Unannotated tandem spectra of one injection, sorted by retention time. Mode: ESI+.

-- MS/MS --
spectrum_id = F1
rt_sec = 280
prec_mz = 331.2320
171.1019 : 100
149.0598 : 70
189.1120 : 66
125.0960 : 29
143.1067 : 16
295.1902 : 11
105.0342 : 11
313.2007 : 11
279.1935 : 11
172.1052 : 10

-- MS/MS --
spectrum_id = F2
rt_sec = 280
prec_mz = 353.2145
351.2156 : 100
307.2668 : 25
313.1255 : 24
195.0687 : 23
221.1230 : 23
235.1678 : 23
255.1222 : 23
184.0673 : 22
333.1960 : 22
335.1822 : 22

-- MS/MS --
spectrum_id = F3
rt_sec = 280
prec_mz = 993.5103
237.1126 : 100
255.1445 : 100
211.1219 : 91
906.3828 : 91
690.3083 : 89
935.5850 : 89
333.2005 : 86
543.2357 : 86
387.1597 : 83
473.1979 : 83

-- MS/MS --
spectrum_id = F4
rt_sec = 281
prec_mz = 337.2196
335.2209 : 100
335.1838 : 42
319.2266 : 29
256.2159 : 20
163.1315 : 19
277.1753 : 18
322.1404 : 18
284.2075 : 17
319.2048 : 17
147.1166 : 16

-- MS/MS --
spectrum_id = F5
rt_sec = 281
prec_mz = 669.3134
169.1030 : 100
119.0825 : 61
227.1388 : 60
495.2336 : 53
143.0882 : 48
347.2834 : 48
470.7040 : 48
639.7882 : 48
138.0551 : 47
493.9601 : 47

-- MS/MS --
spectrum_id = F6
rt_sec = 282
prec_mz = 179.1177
161.0966 : 100
123.0450 : 91
105.0322 : 65
124.0469 : 41
119.0868 : 32
93.1185 : 31
115.0553 : 30
139.0170 : 28
166.0728 : 28
169.9127 : 28

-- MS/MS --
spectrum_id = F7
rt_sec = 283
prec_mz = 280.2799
278.2493 : 100
106.0646 : 90
261.1214 : 90
278.1777 : 88
109.0634 : 81
133.0641 : 75
105.0334 : 60
125.0632 : 58
131.0830 : 58
262.2439 : 58

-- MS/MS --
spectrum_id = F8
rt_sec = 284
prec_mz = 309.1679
137.0587 : 100
115.0543 : 63
235.0763 : 62
162.0660 : 61
178.0765 : 59
277.1237 : 58
147.0438 : 57
255.1011 : 57
133.0631 : 55
161.0595 : 46

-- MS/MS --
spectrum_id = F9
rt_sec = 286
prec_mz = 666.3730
649.3049 : 100
155.0704 : 85
650.3061 : 51
111.0444 : 36
217.1073 : 15
651.3152 : 15
149.0984 : 12
173.0806 : 12
127.0744 : 9
475.2582 : 9

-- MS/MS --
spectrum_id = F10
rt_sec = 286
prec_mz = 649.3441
155.0704 : 100
111.0437 : 52
127.0757 : 32
217.1063 : 21
173.0797 : 20
605.2808 : 17
156.0735 : 12
337.1054 : 11
113.0599 : 9
99.0420 : 8

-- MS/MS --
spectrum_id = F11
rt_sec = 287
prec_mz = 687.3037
228.1469 : 100
550.4269 : 100
524.3401 : 93
120.0827 : 90
126.0735 : 90
335.1998 : 90
133.0688 : 87
201.1040 : 87
249.7832 : 87
438.2857 : 87

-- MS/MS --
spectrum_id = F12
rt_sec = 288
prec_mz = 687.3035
217.1230 : 100
685.3508 : 100
234.0835 : 80
561.8491 : 80
210.0561 : 77
241.0763 : 74
530.7106 : 74
102.0693 : 72
182.1059 : 72
276.1700 : 72

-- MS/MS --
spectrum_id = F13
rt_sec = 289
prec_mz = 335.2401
150.0618 : 100
333.2029 : 86
149.0594 : 73
183.1350 : 52
316.2838 : 45
279.2296 : 42
319.1947 : 33
180.9914 : 32
106.0507 : 27
320.2055 : 27

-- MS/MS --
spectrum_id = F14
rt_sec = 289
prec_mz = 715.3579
357.2078 : 100
397.4409 : 97
392.2179 : 91
569.7709 : 91
342.9947 : 88
713.3820 : 85
199.1273 : 82
516.3163 : 82
691.3574 : 82
219.1669 : 79

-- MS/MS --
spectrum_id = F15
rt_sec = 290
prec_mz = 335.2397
333.1999 : 100
316.2859 : 38
161.0709 : 29
149.0607 : 24
149.1397 : 20
167.1071 : 20
108.0958 : 18
105.0354 : 17
277.1815 : 16
309.1588 : 16

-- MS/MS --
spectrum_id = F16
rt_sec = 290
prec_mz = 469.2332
261.1100 : 100
433.2674 : 68
409.1818 : 64
435.2762 : 52
233.0851 : 48
111.0806 : 46
436.2690 : 45
452.2635 : 43
141.0948 : 31
147.1190 : 30

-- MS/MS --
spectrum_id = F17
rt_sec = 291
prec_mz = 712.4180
433.2067 : 100
155.0705 : 80
434.2080 : 53
695.3550 : 51
201.1132 : 49
417.2118 : 48
217.1048 : 39
263.1453 : 36
111.0444 : 35
633.3102 : 32

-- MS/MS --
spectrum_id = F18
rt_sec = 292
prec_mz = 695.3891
111.0442 : 100
433.2025 : 90
263.1483 : 65
155.0691 : 46
173.0806 : 46
201.1118 : 43
261.1520 : 43
365.1339 : 34
418.2077 : 34
157.0903 : 33

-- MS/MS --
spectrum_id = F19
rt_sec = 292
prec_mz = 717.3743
258.1035 : 100
433.2070 : 83
185.1046 : 74
75.9334 : 66
715.3445 : 66
175.1095 : 60
714.3859 : 58
715.4245 : 58
485.3014 : 55
137.0628 : 53

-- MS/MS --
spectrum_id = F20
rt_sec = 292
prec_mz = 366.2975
156.0769 : 100
110.0705 : 96
320.2728 : 42
243.0995 : 31
347.2390 : 21
348.2678 : 20
93.0504 : 17
109.1028 : 16
268.1760 : 14
335.1705 : 14

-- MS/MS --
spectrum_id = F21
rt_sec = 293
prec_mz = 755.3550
352.2029 : 100
253.1547 : 96
107.0852 : 91
198.1017 : 87
132.0852 : 85
133.0664 : 85
185.1277 : 85
196.1237 : 83
221.1217 : 74
337.1062 : 74

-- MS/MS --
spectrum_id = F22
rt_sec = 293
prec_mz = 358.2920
159.0762 : 100
163.0755 : 67
341.2427 : 62
105.0339 : 25
342.2482 : 17
113.0720 : 14
183.1757 : 10
160.0770 : 6
114.0546 : 6
356.2770 : 6

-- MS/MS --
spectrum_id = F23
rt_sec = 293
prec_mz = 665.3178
663.3314 : 100
663.4116 : 74
335.1873 : 57
366.1419 : 57
527.2476 : 57
337.1039 : 53
622.3513 : 49
111.0429 : 47
365.1306 : 46
531.7325 : 46

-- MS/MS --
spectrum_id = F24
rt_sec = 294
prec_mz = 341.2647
163.0761 : 100
105.0329 : 35
147.0762 : 20
159.0774 : 13
164.0853 : 13
183.1738 : 11
130.0512 : 11
339.2037 : 9
135.0809 : 8
223.2034 : 8

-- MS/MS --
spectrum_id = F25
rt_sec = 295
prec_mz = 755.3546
169.1033 : 100
211.1453 : 90
119.0869 : 88
195.1178 : 88
117.0704 : 75
167.0830 : 68
210.1368 : 68
95.0510 : 61
455.1983 : 61
753.3033 : 61

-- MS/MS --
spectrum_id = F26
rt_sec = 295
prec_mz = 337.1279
335.2180 : 100
171.1044 : 47
283.0623 : 38
147.1190 : 37
217.1084 : 33
115.0830 : 32
196.1087 : 32
285.1502 : 32
335.1861 : 32
153.0945 : 31

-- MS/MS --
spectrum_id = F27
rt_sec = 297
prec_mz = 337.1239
335.2150 : 100
141.0169 : 48
153.1289 : 47
179.1451 : 47
107.0873 : 45
177.1520 : 45
161.1340 : 43
257.0855 : 43
126.9837 : 41
254.1006 : 41

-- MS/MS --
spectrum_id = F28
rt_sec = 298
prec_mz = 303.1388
149.0594 : 100
163.0753 : 71
287.2088 : 30
150.0615 : 29
159.0760 : 26
125.0597 : 22
211.0227 : 21
121.1033 : 21
249.0484 : 21
257.1557 : 21

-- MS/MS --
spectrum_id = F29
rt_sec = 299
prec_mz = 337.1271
335.2179 : 100
335.1915 : 19
171.0317 : 15
171.0915 : 15
191.0490 : 15
123.0819 : 13
249.0359 : 13
302.1820 : 13
189.1246 : 12
264.1182 : 12

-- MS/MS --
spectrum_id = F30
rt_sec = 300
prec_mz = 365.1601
348.2531 : 100
210.1154 : 31
349.2568 : 28
363.2097 : 27
149.0985 : 25
149.0159 : 22
110.0687 : 21
235.1678 : 20
265.1921 : 20
267.1449 : 20

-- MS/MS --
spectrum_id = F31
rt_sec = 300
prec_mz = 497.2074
261.1092 : 100
463.2730 : 27
359.9245 : 26
262.1107 : 23
115.0489 : 22
257.1302 : 22
306.1557 : 22
483.3150 : 21
267.1286 : 20
338.1330 : 20

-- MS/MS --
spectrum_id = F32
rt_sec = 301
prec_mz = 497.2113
261.1088 : 100
262.1150 : 42
245.1539 : 22
343.1901 : 21
461.2809 : 20
221.1585 : 20
337.1027 : 18
145.0475 : 18
223.1144 : 18
359.1742 : 17

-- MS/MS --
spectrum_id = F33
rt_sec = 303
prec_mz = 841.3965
195.1148 : 100
157.0997 : 85
839.3433 : 83
131.0838 : 68
223.1352 : 68
129.0738 : 64
193.1075 : 64
115.0553 : 62
481.2153 : 60
541.2383 : 60

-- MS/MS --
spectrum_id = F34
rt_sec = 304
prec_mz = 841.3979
151.0748 : 100
662.2933 : 94
184.1186 : 90
131.0825 : 82
181.0959 : 73
199.1138 : 73
119.0837 : 71
91.0570 : 69
279.1727 : 69
129.0685 : 67

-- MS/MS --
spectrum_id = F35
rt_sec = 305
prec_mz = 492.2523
163.0749 : 100
149.0224 : 32
105.0335 : 30
221.1201 : 25
237.0740 : 14
149.0600 : 13
249.1144 : 12
165.0827 : 12
481.7314 : 12
106.0392 : 11

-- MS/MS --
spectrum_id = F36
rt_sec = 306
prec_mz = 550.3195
233.1557 : 100
173.1312 : 94
473.2380 : 81
474.2410 : 38
234.1552 : 26
337.1009 : 17
294.1890 : 16
131.0865 : 15
105.0707 : 13
547.3032 : 13

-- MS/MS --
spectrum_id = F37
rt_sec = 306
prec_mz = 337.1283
335.2189 : 100
163.0757 : 44
266.1319 : 33
237.1815 : 32
317.1743 : 32
179.0307 : 30
187.1500 : 30
113.0931 : 29
319.2101 : 29
199.1246 : 27

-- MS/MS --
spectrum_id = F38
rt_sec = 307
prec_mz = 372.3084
355.2560 : 100
159.0760 : 81
356.2622 : 27
197.1902 : 20
179.1826 : 19
123.1173 : 17
160.0775 : 17
335.2581 : 16
370.2958 : 13
356.2123 : 13

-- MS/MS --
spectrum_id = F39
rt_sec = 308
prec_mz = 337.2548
335.2173 : 100
135.0948 : 17
110.9801 : 16
221.1348 : 16
125.0508 : 16
200.1135 : 16
107.0811 : 15
222.0465 : 15
137.9010 : 14
199.1527 : 14

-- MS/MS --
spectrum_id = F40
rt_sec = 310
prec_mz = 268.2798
169.0510 : 100
135.0805 : 45
236.0904 : 45
107.0832 : 41
178.0582 : 37
160.0461 : 32
125.0953 : 31
227.0839 : 28
245.0867 : 25
131.0443 : 19

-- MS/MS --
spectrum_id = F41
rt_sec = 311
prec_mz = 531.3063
119.0849 : 100
263.1291 : 24
120.0883 : 14
397.1932 : 11
264.1285 : 10
133.0660 : 10
411.1792 : 8
259.0979 : 7
291.1920 : 7
171.1200 : 7

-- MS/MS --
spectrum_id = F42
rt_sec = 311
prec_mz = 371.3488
268.2624 : 100
269.2666 : 24
167.1122 : 11
270.2823 : 8
123.0400 : 6
264.0858 : 6
125.1397 : 6
277.2151 : 6
346.1432 : 6
139.0780 : 5

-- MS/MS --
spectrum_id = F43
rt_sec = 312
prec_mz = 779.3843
437.1934 : 100
438.1936 : 32
282.1598 : 14
635.3201 : 14
366.1500 : 13
170.0994 : 11
237.1508 : 11
588.7886 : 11
181.1012 : 10
201.1217 : 10

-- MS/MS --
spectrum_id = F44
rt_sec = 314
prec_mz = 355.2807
130.0498 : 100
147.0756 : 77
129.0658 : 62
191.1802 : 22
209.1897 : 20
226.2161 : 16
210.1945 : 12
337.2442 : 11
107.0868 : 11
148.0795 : 9

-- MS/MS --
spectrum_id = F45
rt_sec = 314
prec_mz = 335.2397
149.0589 : 100
333.2115 : 63
317.2124 : 57
282.1833 : 41
97.0660 : 38
135.0834 : 38
106.0361 : 34
190.1706 : 34
204.0793 : 34
265.1404 : 34

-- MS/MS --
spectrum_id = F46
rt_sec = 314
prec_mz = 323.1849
321.1087 : 100
321.2020 : 56
176.0832 : 23
259.1678 : 22
133.0641 : 21
151.0733 : 11
115.0526 : 9
230.1289 : 9
145.0619 : 9
177.0919 : 9

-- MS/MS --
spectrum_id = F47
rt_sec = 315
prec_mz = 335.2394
149.0650 : 100
105.0380 : 80
181.0825 : 80
265.2019 : 72
201.9178 : 69
333.1698 : 67
274.1088 : 64
111.0807 : 62
95.0161 : 59
107.0843 : 59

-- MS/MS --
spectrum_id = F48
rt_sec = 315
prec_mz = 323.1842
321.1096 : 100
321.2026 : 37
133.0656 : 5
259.1707 : 4
229.0369 : 3
159.1243 : 3
209.1725 : 3
244.1061 : 3
289.2263 : 3
110.1042 : 3

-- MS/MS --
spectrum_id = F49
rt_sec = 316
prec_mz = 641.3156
143.0846 : 100
639.3564 : 66
129.0695 : 50
199.1477 : 45
169.0223 : 41
158.1008 : 38
561.2685 : 37
623.3102 : 35
219.1406 : 34
283.0824 : 33

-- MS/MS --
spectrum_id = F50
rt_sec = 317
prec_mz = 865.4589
155.0702 : 100
111.0450 : 33
173.0838 : 26
327.1510 : 14
434.2092 : 12
785.3470 : 12
863.3683 : 11
131.0830 : 10
113.0614 : 10
123.0863 : 10

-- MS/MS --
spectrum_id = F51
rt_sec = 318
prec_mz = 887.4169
883.4297 : 100
155.0690 : 88
207.1063 : 74
884.3503 : 67
242.2053 : 65
543.4191 : 65
855.4210 : 65
885.4175 : 65
156.0726 : 63
883.3317 : 63

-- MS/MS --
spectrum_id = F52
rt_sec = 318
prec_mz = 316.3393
149.0598 : 100
105.0315 : 64
301.2180 : 36
155.1035 : 18
150.0645 : 15
285.0999 : 12
217.0850 : 11
135.8748 : 11
256.1236 : 10
133.1009 : 10

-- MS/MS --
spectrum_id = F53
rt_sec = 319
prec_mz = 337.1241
335.2186 : 100
319.2207 : 8
317.2139 : 7
281.2787 : 7
217.9794 : 7
130.0629 : 6
163.0757 : 6
171.1148 : 6
207.1441 : 6
273.0628 : 6

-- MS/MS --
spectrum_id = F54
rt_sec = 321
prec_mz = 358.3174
163.0743 : 100
105.0329 : 56
209.1205 : 16
104.0717 : 15
325.2030 : 14
149.0581 : 13
164.0832 : 11
141.0863 : 10
280.1026 : 9
305.0991 : 9

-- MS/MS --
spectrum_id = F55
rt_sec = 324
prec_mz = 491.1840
334.0965 : 100
149.0599 : 19
475.1060 : 19
105.0337 : 17
335.0988 : 10
371.0825 : 10
267.0533 : 7
476.1093 : 5
372.0846 : 4
353.0691 : 4

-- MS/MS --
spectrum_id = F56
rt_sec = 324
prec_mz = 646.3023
337.1040 : 100
149.0600 : 93
315.1227 : 26
105.0332 : 14
150.0618 : 10
332.1478 : 8
316.1278 : 8
317.1294 : 2
324.2316 : 2

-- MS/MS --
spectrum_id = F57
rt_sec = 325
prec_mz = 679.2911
365.1351 : 100
337.1040 : 53
366.1402 : 41
338.1080 : 19
365.2291 : 6
131.0876 : 5
417.5081 : 5
106.0364 : 4
408.6780 : 4
368.2140 : 4

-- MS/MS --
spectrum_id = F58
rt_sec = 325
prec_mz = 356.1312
149.0603 : 100
105.0335 : 20
321.2408 : 14
160.9927 : 13
178.9983 : 8
354.0880 : 7
203.1826 : 7
210.1311 : 7
133.0980 : 6
209.1181 : 6

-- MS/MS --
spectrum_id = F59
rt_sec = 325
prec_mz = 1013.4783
773.3449 : 100
331.2070 : 80
115.0537 : 70
173.0973 : 59
593.2776 : 57
391.2232 : 56
1010.4766 : 45
143.0682 : 43
533.2562 : 41
1008.4492 : 41

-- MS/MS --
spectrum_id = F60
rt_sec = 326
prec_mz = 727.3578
416.0683 : 100
225.1622 : 83
143.0799 : 68
708.3846 : 64
159.1111 : 63
427.2171 : 63
169.0968 : 61
285.1767 : 61
155.0861 : 58
434.0823 : 53

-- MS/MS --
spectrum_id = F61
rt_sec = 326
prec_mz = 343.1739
163.0758 : 100
105.0331 : 42
164.0827 : 16
341.2603 : 9
106.0507 : 8
277.1820 : 8
137.0997 : 7
279.1385 : 7
159.1211 : 6
160.1008 : 6

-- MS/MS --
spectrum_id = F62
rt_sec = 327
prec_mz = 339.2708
337.1048 : 100
293.2108 : 4
221.1313 : 3
337.2414 : 3
277.1823 : 3
91.0559 : 2
257.1050 : 2
95.0905 : 2
294.2163 : 2

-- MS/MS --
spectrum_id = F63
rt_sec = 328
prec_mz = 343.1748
163.0756 : 100
105.0340 : 49
164.0827 : 10
323.1227 : 9
341.1278 : 9
153.1249 : 8
307.2216 : 7
291.2091 : 7
106.0389 : 7
171.1019 : 7

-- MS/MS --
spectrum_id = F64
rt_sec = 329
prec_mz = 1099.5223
1095.5085 : 100
1096.5118 : 72
205.0979 : 69
167.0860 : 68
980.4304 : 60
221.1298 : 59
920.3914 : 55
679.3091 : 54
559.2676 : 53
123.0819 : 52

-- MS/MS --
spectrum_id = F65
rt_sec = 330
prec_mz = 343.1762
163.0745 : 100
105.0333 : 48
164.0784 : 14
323.1158 : 10
305.1096 : 7
320.1841 : 7
123.0466 : 6
183.1001 : 6
136.9235 : 6
287.1818 : 6

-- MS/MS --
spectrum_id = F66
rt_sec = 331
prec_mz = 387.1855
369.2754 : 100
159.0755 : 98
113.0708 : 30
211.2010 : 28
387.1839 : 26
341.1248 : 24
305.1069 : 17
325.2844 : 17
333.2040 : 17
351.2637 : 17

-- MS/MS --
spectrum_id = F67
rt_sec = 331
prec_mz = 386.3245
159.0760 : 100
369.2751 : 98
113.0695 : 21
341.1316 : 19
351.2641 : 19
370.2774 : 18
176.1045 : 17
211.2055 : 17
323.1163 : 15
305.1102 : 14

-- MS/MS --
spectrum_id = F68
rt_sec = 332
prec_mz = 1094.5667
477.2571 : 100
233.1317 : 96
209.0947 : 71
919.4006 : 71
207.1144 : 65
299.1819 : 59
205.1053 : 57
739.3293 : 57
679.3113 : 51
957.4092 : 50

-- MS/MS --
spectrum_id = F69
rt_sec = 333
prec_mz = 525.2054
507.3675 : 100
209.1194 : 88
475.3063 : 80
523.3314 : 74
491.4798 : 65
521.7708 : 63
410.2956 : 61
148.1144 : 55
473.3567 : 55
167.1380 : 53

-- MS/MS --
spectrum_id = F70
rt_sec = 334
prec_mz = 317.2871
149.0595 : 100
105.0330 : 37
150.0631 : 16
281.2523 : 13
106.0361 : 11
263.2354 : 11
165.1278 : 9
179.1433 : 8
245.2319 : 8
279.2365 : 8

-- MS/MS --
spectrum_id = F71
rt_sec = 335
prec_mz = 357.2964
163.0752 : 100
130.0499 : 98
147.0766 : 79
129.0654 : 46
211.2054 : 32
228.2295 : 22
105.0320 : 16
131.0541 : 7
340.2515 : 6
102.0566 : 6

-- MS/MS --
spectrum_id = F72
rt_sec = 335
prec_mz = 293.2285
223.1340 : 100
277.2165 : 61
107.0461 : 50
224.1299 : 49
291.1953 : 45
211.1323 : 44
121.0658 : 41
149.0945 : 40
275.2014 : 40
215.1120 : 35

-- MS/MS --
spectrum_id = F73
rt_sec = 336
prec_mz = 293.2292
151.1122 : 100
177.1272 : 47
161.0957 : 30
247.2001 : 23
257.1948 : 22
275.1990 : 22
237.1439 : 22
223.1333 : 20
205.1230 : 19
291.1939 : 18

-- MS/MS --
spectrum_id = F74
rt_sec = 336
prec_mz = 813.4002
251.1784 : 100
209.1315 : 92
195.1145 : 82
312.2056 : 72
187.1146 : 65
129.0692 : 63
155.0830 : 63
109.0655 : 62
145.0945 : 54
183.1216 : 52

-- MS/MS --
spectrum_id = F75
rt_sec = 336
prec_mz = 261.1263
217.1404 : 100
199.1311 : 69
125.0936 : 39
135.0814 : 32
171.1382 : 28
259.1198 : 25
200.1331 : 19
173.0842 : 18
221.1348 : 18
249.1080 : 18

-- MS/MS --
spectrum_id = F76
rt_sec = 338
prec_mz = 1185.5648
1005.4199 : 100
1065.4458 : 80
443.2525 : 67
1006.4279 : 67
1126.4628 : 57
945.4057 : 56
1066.4521 : 53
1125.4664 : 53
946.4205 : 52
706.3183 : 48

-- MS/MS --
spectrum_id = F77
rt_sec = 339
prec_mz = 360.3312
163.0750 : 100
105.0342 : 42
104.0695 : 16
164.0782 : 7
122.0824 : 6
147.0829 : 6
93.0686 : 6
197.0063 : 6
244.1401 : 6
326.2252 : 6

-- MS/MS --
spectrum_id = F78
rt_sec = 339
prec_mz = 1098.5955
217.1064 : 100
155.0697 : 97
860.3842 : 55
207.1110 : 49
218.1056 : 48
389.1780 : 46
679.3099 : 46
1095.5121 : 45
1043.4370 : 43
156.0739 : 41

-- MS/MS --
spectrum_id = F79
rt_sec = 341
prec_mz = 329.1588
149.0593 : 100
163.0748 : 19
105.0345 : 12
119.0478 : 12
150.0614 : 9
294.2183 : 7
295.2303 : 6
277.2186 : 6
123.1195 : 6
92.0567 : 5

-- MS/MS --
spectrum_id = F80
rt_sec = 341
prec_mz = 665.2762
351.1199 : 100
337.1057 : 41
352.1229 : 22
353.1194 : 14
297.2184 : 10
338.1040 : 10
133.1032 : 9
235.1008 : 9
325.2134 : 9
482.2928 : 9

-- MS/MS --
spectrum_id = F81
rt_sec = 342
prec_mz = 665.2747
351.1192 : 100
337.1044 : 72
352.1231 : 32
338.1062 : 22
149.0572 : 8
339.1137 : 6
663.4136 : 6
119.0478 : 5
194.1145 : 5
335.1960 : 5

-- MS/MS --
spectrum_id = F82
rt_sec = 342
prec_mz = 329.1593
149.0593 : 100
163.0754 : 54
119.0472 : 39
105.0336 : 31
295.2248 : 16
164.0821 : 10
107.0379 : 8
91.0557 : 8
120.0517 : 8
150.0628 : 8

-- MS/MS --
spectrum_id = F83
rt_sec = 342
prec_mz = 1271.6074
1091.4662 : 100
1211.5024 : 69
1152.4978 : 51
1212.5181 : 48
1031.4497 : 44
1092.4672 : 37
470.2685 : 36
1153.5049 : 35
1151.4786 : 34
1213.5073 : 32

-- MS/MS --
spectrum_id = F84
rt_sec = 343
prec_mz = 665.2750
351.1187 : 100
337.1035 : 80
352.1207 : 35
338.1028 : 21
353.2111 : 12
253.0651 : 10
240.0377 : 10
500.2239 : 10
181.1091 : 9
425.1931 : 9

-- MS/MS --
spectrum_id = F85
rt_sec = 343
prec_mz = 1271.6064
1211.5038 : 100
1212.5156 : 78
1151.4865 : 67
1091.4633 : 57
1031.4510 : 53
1092.4683 : 52
1032.4454 : 51
1093.4622 : 51
1152.4943 : 50
1268.5880 : 47

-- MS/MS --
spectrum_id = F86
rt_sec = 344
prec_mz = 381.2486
139.1074 : 100
379.2328 : 79
150.0737 : 55
189.0644 : 53
111.0827 : 51
297.0812 : 49
112.0678 : 45
125.0641 : 45
251.2056 : 45
253.0431 : 45

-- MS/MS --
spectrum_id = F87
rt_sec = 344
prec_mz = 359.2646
163.0746 : 100
105.0330 : 75
200.1383 : 16
171.1001 : 14
199.1317 : 13
217.1450 : 11
261.1183 : 10
164.0818 : 7
149.0621 : 7
243.1593 : 7

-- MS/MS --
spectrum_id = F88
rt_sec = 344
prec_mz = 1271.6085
1151.4833 : 100
1091.4673 : 92
1152.4873 : 76
1031.4403 : 71
971.4081 : 68
1211.4995 : 53
1212.5128 : 50
851.3945 : 45
1092.4766 : 42
1153.5022 : 39

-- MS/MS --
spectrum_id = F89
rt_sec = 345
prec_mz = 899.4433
129.0680 : 100
141.0710 : 93
337.2152 : 93
896.4339 : 72
659.3130 : 63
849.3229 : 63
479.2384 : 62
897.3670 : 61
278.1938 : 59
541.2659 : 59

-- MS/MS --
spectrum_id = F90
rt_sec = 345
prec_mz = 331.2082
149.0589 : 100
105.0341 : 21
150.0624 : 13
295.1934 : 7
239.2368 : 6
203.0636 : 4
215.0887 : 4
293.2144 : 4
212.9797 : 3
174.9938 : 3

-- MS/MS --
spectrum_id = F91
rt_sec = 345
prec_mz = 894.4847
817.3865 : 100
117.0689 : 96
818.3842 : 78
457.2579 : 71
517.2791 : 65
221.1320 : 55
145.0643 : 54
185.1317 : 50
844.4420 : 46
129.0692 : 41

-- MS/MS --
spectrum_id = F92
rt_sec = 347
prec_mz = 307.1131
291.1946 : 100
163.0751 : 42
165.0918 : 28
292.1961 : 21
245.1911 : 17
105.0350 : 14
153.0893 : 12
125.0933 : 12
263.2014 : 10
171.1010 : 9

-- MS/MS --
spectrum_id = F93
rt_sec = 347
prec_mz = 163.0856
105.0333 : 100
106.0363 : 15
91.0548 : 5
155.0268 : 5
121.1001 : 4
104.8929 : 4
135.0474 : 3

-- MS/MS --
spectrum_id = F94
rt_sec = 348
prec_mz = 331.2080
149.0601 : 100
105.0340 : 24
150.0623 : 20
179.1477 : 5
95.9233 : 5
163.0750 : 5
177.1599 : 5
257.1652 : 5
277.2130 : 5
313.2058 : 5

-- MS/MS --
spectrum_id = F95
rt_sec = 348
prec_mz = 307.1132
163.0749 : 100
291.1945 : 81
109.1021 : 20
105.0316 : 14
263.2011 : 14
123.0885 : 12
148.9843 : 12
284.0298 : 12
139.1108 : 12
267.1610 : 12

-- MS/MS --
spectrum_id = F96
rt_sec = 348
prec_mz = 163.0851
105.0334 : 100
106.0376 : 11
104.9255 : 6
120.0740 : 6
137.0989 : 6
147.1166 : 5

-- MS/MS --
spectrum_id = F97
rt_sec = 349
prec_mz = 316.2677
149.0599 : 100
105.0334 : 56
106.0497 : 23
150.0634 : 16
211.2064 : 12
195.1325 : 8
147.1190 : 7
99.0427 : 7
139.0709 : 7
155.0392 : 7

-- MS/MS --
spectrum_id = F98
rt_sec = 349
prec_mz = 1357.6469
1297.5533 : 100
1238.5283 : 57
1299.5471 : 53
997.4445 : 41
1239.5211 : 41
1177.4930 : 40
1237.5314 : 40
1117.4729 : 39
1298.5292 : 39
1057.4539 : 30

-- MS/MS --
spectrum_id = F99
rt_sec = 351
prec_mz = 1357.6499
1298.5470 : 100
1297.5432 : 93
1238.5215 : 87
1237.5348 : 86
1177.4977 : 71
1179.5132 : 49
997.4294 : 48
1299.5520 : 48
1354.6229 : 43
1355.5996 : 42

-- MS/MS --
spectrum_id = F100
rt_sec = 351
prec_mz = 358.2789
163.0746 : 100
105.0332 : 39
164.0780 : 18
340.0699 : 10
181.0476 : 8
245.0917 : 8
107.0832 : 7
148.0580 : 7
277.2151 : 7
133.0986 : 7

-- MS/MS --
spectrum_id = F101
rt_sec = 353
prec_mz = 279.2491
277.2166 : 100
109.1014 : 89
95.0850 : 87
195.1356 : 60
123.1164 : 49
151.1469 : 45
137.1328 : 41
121.1009 : 37
149.1322 : 31
173.1309 : 31

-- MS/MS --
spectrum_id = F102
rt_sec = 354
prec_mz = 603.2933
365.1365 : 100
261.1082 : 96
366.1374 : 22
262.1110 : 15
272.1794 : 8
105.0307 : 8
141.0735 : 7
443.7553 : 7
235.1188 : 6
431.2125 : 6

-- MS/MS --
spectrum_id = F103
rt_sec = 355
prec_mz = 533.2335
362.1271 : 100
503.1362 : 24
105.0331 : 16
363.1297 : 13
163.0758 : 10
504.1430 : 10
399.1117 : 4
164.0806 : 3
531.3691 : 3
381.1020 : 3

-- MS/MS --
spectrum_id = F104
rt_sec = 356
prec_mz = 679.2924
337.1040 : 100
365.1358 : 87
338.1071 : 23
366.1390 : 12
339.1111 : 6
145.0978 : 4
381.1988 : 3
336.1964 : 3
411.2426 : 3
109.0614 : 3

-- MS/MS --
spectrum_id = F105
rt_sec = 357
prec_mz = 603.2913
365.1355 : 100
261.1093 : 43
366.1368 : 25
295.2298 : 12
262.1110 : 11
149.1325 : 10
293.2062 : 9
313.1537 : 8
110.9780 : 8
175.1175 : 8

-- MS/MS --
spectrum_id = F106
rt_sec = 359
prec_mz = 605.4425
365.1340 : 100
337.1033 : 78
261.1078 : 70
366.1401 : 37
146.0959 : 31
233.1895 : 28
603.3553 : 25
189.0901 : 24
407.1938 : 23
102.0674 : 18

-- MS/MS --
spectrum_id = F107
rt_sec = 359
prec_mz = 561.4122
553.3644 : 100
552.8693 : 73
293.2144 : 71
365.1414 : 64
509.9976 : 60
553.8651 : 51
451.2387 : 50
233.1859 : 47
321.2430 : 46
533.3206 : 36

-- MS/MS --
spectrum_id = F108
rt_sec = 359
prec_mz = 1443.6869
1383.5770 : 100
1384.5902 : 76
1264.5297 : 57
1323.5577 : 54
1441.6179 : 53
1438.6566 : 44
1325.5746 : 39
1439.6647 : 39
641.3320 : 36
1324.5782 : 36

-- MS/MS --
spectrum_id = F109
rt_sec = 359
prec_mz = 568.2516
149.0600 : 100
341.1032 : 47
193.0860 : 39
105.0333 : 22
150.0634 : 10
342.1024 : 9
106.0360 : 5
194.0901 : 4
343.1061 : 4
385.1312 : 3

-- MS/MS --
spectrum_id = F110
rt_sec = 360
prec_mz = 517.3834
508.8378 : 100
509.3448 : 32
511.3163 : 28
233.1958 : 27
121.0664 : 19
133.0836 : 18
515.2872 : 18
455.2573 : 16
443.2367 : 14
167.1097 : 14

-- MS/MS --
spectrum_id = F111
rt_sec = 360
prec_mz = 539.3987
533.3279 : 100
531.3576 : 76
530.8585 : 68
147.0822 : 56
109.0988 : 50
531.8561 : 50
491.4183 : 45
133.0858 : 42
179.1133 : 42
196.1255 : 42

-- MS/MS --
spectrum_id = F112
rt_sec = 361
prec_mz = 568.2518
149.0598 : 100
341.1014 : 58
193.0856 : 56
105.0330 : 32
342.1051 : 25
150.0622 : 15
297.1759 : 5
194.0914 : 5
566.2515 : 5
343.1056 : 4

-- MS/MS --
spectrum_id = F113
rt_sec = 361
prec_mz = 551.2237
149.0599 : 100
193.0867 : 67
105.0328 : 24
341.0999 : 13
150.0631 : 13
133.0830 : 12
385.1576 : 11
163.0729 : 10
194.0890 : 9
271.1278 : 9

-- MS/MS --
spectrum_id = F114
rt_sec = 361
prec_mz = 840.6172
233.1895 : 100
367.1542 : 73
234.1870 : 70
823.5457 : 60
165.0896 : 56
355.8658 : 51
277.2218 : 48
824.5390 : 48
121.0710 : 44
319.2457 : 44

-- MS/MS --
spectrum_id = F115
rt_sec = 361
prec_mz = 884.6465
233.1886 : 100
881.4993 : 68
882.0389 : 66
326.1176 : 57
413.2531 : 57
193.1186 : 55
631.2323 : 55
117.0754 : 53
195.1021 : 53
619.3096 : 53

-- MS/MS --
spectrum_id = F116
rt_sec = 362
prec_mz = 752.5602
735.4888 : 100
736.4860 : 75
484.2350 : 58
233.1842 : 51
135.0820 : 47
287.1447 : 45
267.0668 : 28
487.9596 : 28
523.2114 : 28
461.2571 : 27

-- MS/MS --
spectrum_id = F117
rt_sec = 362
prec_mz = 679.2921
365.1346 : 100
337.1040 : 78
366.1413 : 31
338.1065 : 19
337.2066 : 17
319.1885 : 10
362.1232 : 9
677.3625 : 8
210.9995 : 7
676.3190 : 7

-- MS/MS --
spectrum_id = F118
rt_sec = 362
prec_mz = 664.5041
365.1335 : 100
277.2186 : 46
647.4360 : 37
309.1832 : 28
366.1355 : 27
105.0323 : 26
133.0886 : 26
233.1889 : 24
320.1877 : 23
343.2674 : 21

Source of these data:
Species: Homo sapiens
MS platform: maXis
Study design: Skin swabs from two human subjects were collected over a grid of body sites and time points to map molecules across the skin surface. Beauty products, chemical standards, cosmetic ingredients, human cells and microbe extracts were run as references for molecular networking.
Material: skin swab
Dataset: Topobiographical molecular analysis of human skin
